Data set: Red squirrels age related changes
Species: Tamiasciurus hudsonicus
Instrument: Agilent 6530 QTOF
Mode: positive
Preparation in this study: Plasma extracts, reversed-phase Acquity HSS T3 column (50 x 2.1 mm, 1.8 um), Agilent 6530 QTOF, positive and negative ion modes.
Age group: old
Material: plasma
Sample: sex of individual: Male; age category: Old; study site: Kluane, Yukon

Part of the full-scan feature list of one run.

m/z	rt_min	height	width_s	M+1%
413.178	3.69	1.4e4	6	25
132.084	3.69	1.2e4	6	-
147.062	3.69	9.6e3	6	-
130.065	3.69	8.2e3	8	-
145.079	3.69	3.4e3	7	-
431.169	3.70	5.3e3	8	-
134.063	3.73	1.3e4	6	-
312.131	3.75	3.9e3	9	21
132.102	3.79	3.6e3	96	-
304.176	3.83	6.1e3	9	-
215.097	3.84	1.6e4	5	15
197.127	3.86	5.0e3	5	-
129.055	3.89	3.6e3	6	-
59.050	3.90	5.4e3	5	-
153.053	3.91	3.7e3	7	-
188.127	3.93	1.0e4	5	-
205.047	3.93	4.7e3	8	-
123.044	3.94	5.8e3	7	-
115.076	3.96	3.4e3	6	-
118.086	3.99	5.1e3	99	-
158.082	4.03	9.0e3	6	15
83.050	4.03	4.5e3	7	9
180.063	4.04	9.1e3	7	-
304.104	4.10	5.5e3	6	16
183.529	4.10	3.4e3	6	18
163.016	4.11	5.2e3	6	22
244.154	4.15	2.2e4	6	15
214.051	4.18	6.9e3	8	-
192.069	4.18	6.1e3	9	-
181.082	4.19	8.2e3	5	18
187.094	4.22	1.1e4	5	-
345.142	4.24	7.4e3	4	19
236.128	4.27	1.2e4	5	15
139.073	4.31	6.0e3	5	-
181.072	4.31	3.3e3	5	-
246.075	4.34	3.9e3	4	25
182.079	4.38	5.3e3	10	-
160.097	4.39	5.3e3	7	-
196.097	4.41	7.7e3	5	-
192.067	4.41	3.5e3	7	-
189.019	4.41	3.3e3	5	-
211.059	4.42	7.1e3	7	-
261.144	4.42	4.2e3	8	18
157.084	4.46	1.2e4	5	-
175.035	4.47	3.5e3	9	-
135.101	4.47	3.2e3	5	-
226.016	4.47	3.2e3	10	22
226.018	4.48	3.5e3	6	20
210.046	4.49	4.8e3	9	-
225.103	4.51	8.6e3	4	-
195.064	4.51	6.1e3	6	-
206.045	4.55	1.1e4	12	-
298.097	4.57	1.3e4	4	21
245.047	4.57	8.1e3	6	-
217.098	4.58	3.2e3	6	23
151.073	4.69	3.3e3	6	-
248.118	4.70	7.6e3	9	-
110.009	4.71	3.5e3	72	-
275.110	4.83	5.8e3	5	13
226.017	4.88	3.6e3	10	-
210.045	4.89	4.3e3	10	-
259.041	4.91	3.4e3	7	-
576.130	4.92	9.2e3	5	33
218.017	4.92	4.8e3	7	-
381.106	4.93	1.8e4	6	22
155.013	4.93	8.7e3	8	7
397.071	4.93	7.1e3	6	25
403.090	4.93	6.5e3	5	25
224.030	4.93	5.6e3	7	14
199.043	4.93	4.8e3	5	-
293.045	4.93	3.7e3	5	-
162.055	4.94	8.0e3	7	12
239.149	4.95	1.0e4	6	15
262.134	4.95	3.6e3	6	-
261.041	4.97	1.4e4	5	-
366.128	5.00	4.4e3	4	-
138.055	5.01	6.2e3	5	-
183.099	5.04	7.3e3	9	15
172.977	5.06	8.1e3	100	-
190.050	5.07	5.9e3	9	-
174.055	5.07	7.6e3	5	-
234.135	5.12	3.3e3	6	19
275.139	5.14	8.1e3	5	23
167.069	5.17	3.8e3	7	-
295.129	5.18	1.5e4	7	17
236.056	5.19	3.3e3	10	-
259.088	5.27	6.6e3	5	-
84.960	5.29	1.0e4	101	-
126.976	5.29	3.4e3	99	-
249.158	5.31	4.6e3	6	-
227.176	5.32	5.0e3	6	20
182.994	5.41	4.3e3	2	-
225.089	5.47	8.9e3	4	-
274.083	5.47	4.4e3	5	-
206.058	5.47	6.5e3	7	-
93.055	5.48	1.1e4	6	8
273.076	5.48	3.8e3	6	-
120.054	5.49	1.5e4	6	-
196.104	5.49	4.3e3	5	-
138.063	5.50	1.7e4	6	-
158.012	5.56	3.9e3	14	-
211.103	5.56	3.4e3	8	-
245.170	5.57	6.3e3	5	17
155.073	5.66	7.9e3	5	-
115.080	5.67	4.9e3	5	-
61.012	5.67	4.0e3	5	-
232.036	5.76	4.0e3	6	18
116.520	5.77	7.4e3	5	-
137.034	5.77	6.5e3	6	-
409.140	5.78	9.1e3	5	25
126.981	5.82	3.3e3	38	-
252.089	5.86	5.8e3	6	-
125.061	5.87	6.5e3	6	-
143.071	5.88	7.9e3	6	14
190.110	5.94	3.4e3	7	-
212.091	5.94	3.3e3	6	-
319.137	6.02	4.8e3	8	-
257.101	6.07	4.1e3	5	-
252.090	6.07	4.7e3	6	-
274.072	6.08	3.4e3	7	-
922.010	6.09	1.1e4	1228	-
172.098	6.09	3.3e3	6	-
283.176	6.12	1.8e4	4	16
300.203	6.12	7.7e3	5	18
161.066	6.12	5.1e3	4	14
211.096	6.23	4.2e3	5	-
129.092	6.40	4.0e3	5	-
323.075	6.41	3.8e3	11	-
169.083	6.41	3.2e3	4	-
137.060	6.43	4.6e3	5	-
255.075	6.45	9.0e3	6	16
203.140	6.45	7.1e3	5	-
114.128	6.49	7.1e3	5	8
253.117	6.50	3.2e3	5	-
385.129	6.51	6.0e3	6	27
171.100	6.51	5.0e3	7	14
380.170	6.51	3.6e3	6	32
227.090	6.52	4.5e3	5	-
187.097	6.53	7.3e3	6	-
169.086	6.54	5.2e3	6	-
209.080	6.55	1.7e4	5	10
204.124	6.55	3.5e3	5	-
334.077	6.58	4.6e3	4	17
174.055	6.60	4.0e3	6	-
273.086	6.61	1.8e4	5	17
233.093	6.61	1.7e4	5	16
158.043	6.61	5.7e3	6	-
107.049	6.66	5.0e3	4	-
189.054	6.66	4.2e3	5	-
118.087	6.67	4.3e3	410	-
369.132	6.74	7.5e3	5	27
364.176	6.74	6.3e3	5	26
329.139	6.74	6.2e3	5	25
139.112	6.79	1.4e4	4	13
446.229	6.83	5.7e3	4	31
307.080	6.84	4.7e3	6	18
216.064	6.88	7.1e3	5	-
194.087	6.88	7.3e3	4	-
183.064	6.91	8.3e3	5	10
255.127	6.97	7.0e3	5	23
174.112	6.98	5.3e3	6	-
275.160	6.98	5.0e3	5	-
128.107	6.98	3.7e3	5	-
196.095	6.99	6.4e3	6	-
216.064	7.02	9.4e3	5	15
194.081	7.02	5.0e3	5	-
194.114	7.02	3.6e3	13	-
363.162	7.05	6.0e3	6	21
165.055	7.06	6.7e3	5	-
147.045	7.06	4.7e3	5	-
158.004	7.06	4.0e3	146	-
152.018	7.08	6.0e3	5	-
215.136	7.13	7.5e3	4	14
344.229	7.16	2.2e4	4	16
183.081	7.16	4.1e3	4	23
297.139	7.18	7.8e3	5	24
255.132	7.27	4.7e3	9	17
201.123	7.28	5.7e3	10	17
132.102	7.33	8.8e3	6	-
128.107	7.33	1.4e4	5	9
156.102	7.34	1.0e4	5	11
86.097	7.34	4.1e3	6	-
269.046	7.40	5.3e3	4	13
215.126	7.43	8.8e3	5	-
167.014	7.44	3.6e3	107	-
287.161	7.45	5.8e3	5	-
181.084	7.49	5.1e3	6	-
182.565	7.55	3.2e3	5	-
283.134	7.56	1.8e4	5	22
329.140	7.56	1.1e4	5	24
311.130	7.56	6.4e3	5	22
206.082	7.56	4.8e3	6	-
215.126	7.58	4.3e3	8	19
186.113	7.62	4.4e3	5	-
223.095	7.63	4.1e3	8	-
167.070	7.67	7.8e3	5	14
183.102	7.67	4.1e3	5	-
241.106	7.68	5.6e3	5	-
377.147	7.74	7.9e3	4	27
147.058	7.81	1.4e4	5	13
